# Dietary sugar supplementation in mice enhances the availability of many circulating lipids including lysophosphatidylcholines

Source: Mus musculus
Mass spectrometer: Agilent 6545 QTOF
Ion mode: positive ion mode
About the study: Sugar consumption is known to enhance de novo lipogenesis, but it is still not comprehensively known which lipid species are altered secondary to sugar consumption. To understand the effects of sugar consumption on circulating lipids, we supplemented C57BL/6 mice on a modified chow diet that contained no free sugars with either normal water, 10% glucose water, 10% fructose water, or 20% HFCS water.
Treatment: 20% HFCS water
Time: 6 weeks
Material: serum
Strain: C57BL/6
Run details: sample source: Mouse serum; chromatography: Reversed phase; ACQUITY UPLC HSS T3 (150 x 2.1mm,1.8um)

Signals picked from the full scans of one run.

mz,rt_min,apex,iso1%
665.6,17.30,6.3e2,-
1199.4,17.30,6.1e2,-
809.1,17.30,4.1e2,-
660.5,17.30,3.6e2,-
840.5,17.31,1.1e3,-
1199.9,17.31,8.7e2,44
919.5,17.31,4.5e2,-
580.5,17.31,4.5e2,-
530.4,17.31,4.1e2,-
1580.2,17.31,3.5e2,-
958.5,17.32,1.7e3,40
804.6,17.32,8.0e2,40
1595.2,17.32,7.9e2,-
1192.3,17.32,4.9e2,-
769.6,17.32,4.7e2,-
1579.7,17.32,4.7e2,-
1616.2,17.32,4.5e2,139
798.6,17.33,1.3e3,56
1196.4,17.33,6.8e2,90
1204.8,17.33,6.1e2,107
819.6,17.33,4.1e2,-
1272.8,17.33,3.9e2,-
184.1,17.34,1.7e3,-
779.6,17.34,5.0e2,-
1585.1,17.34,4.1e2,-
1585.6,17.34,4.0e2,-
1576.6,17.34,3.9e2,-
1191.3,17.34,3.7e2,-
1261.3,17.34,3.5e2,110
1542.7,17.35,2.0e3,57
1205.3,17.35,5.7e2,-
1191.8,17.35,4.9e2,-
1577.1,17.35,3.9e2,-
1571.6,17.35,3.5e2,-
1151.9,17.35,1.2e3,42
1151.4,17.35,1.0e3,86
1196.9,17.35,7.0e2,-
770.6,17.35,6.6e2,-
1261.8,17.35,5.3e2,-
780.1,17.35,4.8e2,-
788.6,17.36,8.7e2,-
1532.2,17.36,4.8e2,-
1531.7,17.36,4.6e2,-
1250.8,17.36,3.9e2,-
861.7,17.36,3.5e2,-
813.6,17.37,4.9e2,-
1193.3,17.37,3.6e2,-
1230.9,17.38,4.7e2,-
1610.1,17.38,4.0e2,109
758.6,17.39,3.7e2,-
673.5,17.40,8.3e2,44
687.6,17.40,5.0e2,-
1175.4,17.40,3.7e2,-
1567.2,17.40,3.7e2,-
1188.9,17.40,8.6e2,-
1567.7,17.40,6.3e2,70
1187.4,17.41,1.2e3,109
1568.2,17.41,8.6e2,-
700.5,17.41,4.2e2,-
796.6,17.43,1.4e3,47
1176.4,17.43,6.3e2,80
1176.9,17.43,5.3e2,-
808.1,17.44,2.2e3,-
1187.9,17.44,1.7e3,-
848.6,17.44,1.4e3,-
797.1,17.44,1.2e3,-
1592.7,17.44,6.4e2,62
1569.2,17.44,5.8e2,-
890.5,17.44,4.7e2,-
1175.9,17.44,4.4e2,-
1592.2,17.45,2.1e3,109
792.6,17.45,2.1e3,51
1213.4,17.45,1.5e3,-
1546.2,17.45,1.0e3,90
1200.9,17.45,6.9e2,-
1201.4,17.45,6.3e2,63
893.6,17.45,4.1e2,-
917.6,17.45,6.9e2,-
1212.9,17.46,1.7e3,-
900.6,17.46,1.7e3,46
833.1,17.46,1.6e3,28
1212.4,17.46,1.1e3,-
821.6,17.46,1.0e3,-
1642.2,17.46,9.7e2,109
1618.2,17.46,7.6e2,96
530.4,17.46,6.6e2,-
1008.5,17.46,6.0e2,60
1617.7,17.46,4.0e2,79
1617.2,17.46,3.7e2,-
550.6,17.47,2.0e3,-
1225.9,17.47,7.2e2,50
1201.9,17.47,7.1e2,-
1225.4,17.47,5.1e2,103
849.6,17.48,1.2e3,-
820.6,17.48,1.0e3,-
1237.9,17.48,9.1e2,-
794.6,17.48,8.6e2,-
822.1,17.48,8.5e2,-
868.6,17.48,7.2e2,-
1237.4,17.48,6.5e2,112
1214.4,17.48,4.1e2,-
1596.2,17.50,1.9e3,94
673.6,17.50,8.9e2,38
413.4,17.50,5.2e2,-
822.6,17.50,4.8e2,-
551.6,17.50,9.1e2,-
854.6,17.50,8.6e2,-
586.5,17.50,5.0e2,-
1169.2,17.50,4.0e2,-
868.7,17.51,1.1e3,69
742.0,17.51,6.8e2,-
804.6,17.51,4.3e2,-
774.9,17.51,4.1e2,-
742.5,17.52,5.2e2,-
1180.2,17.52,4.6e2,-
726.5,17.52,3.8e2,-
1179.7,17.53,3.8e2,102
858.6,17.54,1.2e3,45
855.6,17.54,4.8e2,-
775.4,17.55,4.8e2,-
848.6,17.56,1.2e3,-
1155.7,17.56,3.5e2,-
594.5,17.57,6.7e2,-
1168.7,17.57,4.8e2,-
857.6,17.57,4.6e2,-
936.7,17.57,3.9e2,-
1456.9,17.58,2.6e3,89
1478.9,17.58,1.7e3,92
446.4,17.58,1.1e3,-
1144.7,17.59,3.6e2,-
492.4,17.60,1.0e3,49
704.5,17.60,3.8e2,-
1154.7,17.60,3.7e2,-
820.6,17.60,1.1e3,-
830.6,17.60,5.4e2,-
631.6,17.60,4.8e2,-
1155.2,17.60,4.1e2,-
1168.2,17.60,3.7e2,-
750.5,17.61,1.2e3,-
821.1,17.61,1.0e3,-
1537.2,17.62,8.5e2,-
1213.4,17.62,6.2e2,93
792.6,17.62,3.8e2,-
844.7,17.63,8.2e2,55
831.6,17.63,4.2e2,-
360.4,17.64,1.7e3,37
1213.9,17.64,9.9e2,-
795.6,17.64,7.4e2,69
796.1,17.64,6.7e2,-
751.6,17.64,5.3e2,-
1618.2,17.64,4.6e2,120
766.6,17.64,3.9e2,-
785.1,17.64,3.8e2,-
1548.2,17.64,3.6e2,-
798.1,17.64,1.7e3,-
1536.2,17.64,1.3e3,88
1188.9,17.64,6.1e2,45
936.6,17.64,5.8e2,-
825.6,17.65,1.7e3,-
1189.4,17.65,5.9e2,-
1007.5,17.65,4.1e2,-
1230.9,17.65,3.9e2,-
797.6,17.66,1.9e3,69
710.6,17.66,9.4e2,68
1594.7,17.66,7.4e2,-
1190.9,17.66,4.5e2,-
548.5,17.66,4.1e2,-
1201.4,17.67,2.2e3,100
799.1,17.67,4.6e2,-
1188.4,17.67,4.5e2,-
718.5,17.67,4.4e2,-
1244.9,17.67,3.6e2,-
826.6,17.68,8.6e2,-
936.8,17.68,7.6e2,77
1214.9,17.68,5.0e2,-
1190.4,17.68,4.7e2,91
1231.4,17.68,4.7e2,-
568.4,17.68,3.7e2,-
1595.7,17.69,5.3e2,-
1244.4,17.69,4.4e2,-
1231.9,17.69,3.5e2,-
1300.9,17.69,3.5e2,-
1235.9,17.69,5.2e2,-
1235.4,17.69,4.6e2,95
1243.9,17.69,3.8e2,-
1006.8,17.70,4.3e2,-
805.6,17.70,3.5e2,-
945.6,17.71,4.6e2,-
919.1,17.71,3.7e2,-
984.5,17.72,1.2e3,51
1006.5,17.72,8.0e2,-
818.6,17.73,1.5e3,60
848.6,17.73,5.3e2,-
796.6,17.73,4.0e2,-
894.6,17.74,1.6e3,-
908.6,17.74,4.2e2,90
870.6,17.74,3.6e2,-
520.5,17.74,1.1e3,-
840.6,17.74,3.8e2,-
820.6,17.75,6.5e2,-
